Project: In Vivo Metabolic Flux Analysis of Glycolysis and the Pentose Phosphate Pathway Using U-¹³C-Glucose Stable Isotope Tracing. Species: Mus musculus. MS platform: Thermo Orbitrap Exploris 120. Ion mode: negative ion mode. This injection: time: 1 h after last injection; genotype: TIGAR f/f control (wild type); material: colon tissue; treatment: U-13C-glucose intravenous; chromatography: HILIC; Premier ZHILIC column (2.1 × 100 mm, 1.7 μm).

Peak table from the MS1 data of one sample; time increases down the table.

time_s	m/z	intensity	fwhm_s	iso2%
20	165.0408	7.5e5	2	-
20	723.5931	6.9e5	2	-
20	463.0117	5.9e5	2	-
20	285.2224	5.1e5	2	-
20	242.1762	5.1e5	2	-
20	477.1950	4.5e5	1	-
20	751.5286	4.3e5	2	-
20	534.2627	4.2e5	2	-
20	441.3222	4.2e5	1	-
20	149.0096	3.5e5	1	-
20	749.5120	3.5e5	1	-
20	283.1104	2.9e5	1	-
20	391.2490	2.8e5	1	-
20	311.2017	2.7e5	1	-
20	461.0148	2.6e5	1	-
20	80.9168	2.4e5	1	-
20	406.9848	1.7e5	1	-
20	96.1676	9.6e5	2	-
20	723.4972	9.0e5	2	-
20	73.0295	8.9e5	3	-
20	91.0220	7.5e5	2	-
20	96.2791	5.2e5	2	-
20	225.0076	3.4e5	1	-
20	479.3563	3.4e5	1	-
20	735.4968	3.3e5	1	-
20	375.2420	3.3e5	1	-
20	733.4813	3.3e5	1	-
20	747.4974	3.2e5	1	-
20	85.0295	2.2e5	6	-
21	709.4815	1.2e6	2	-
21	365.3424	1.2e6	2	-
21	413.2908	1.1e6	1	-
21	791.4868	9.7e5	2	-
21	815.4866	8.3e5	2	-
21	410.2215	7.9e5	1	-
21	413.2463	7.5e5	2	-
21	711.4970	6.4e5	1	-
21	388.1553	5.1e5	1	-
21	433.1405	4.4e5	1	-
21	685.4813	4.4e5	1	-
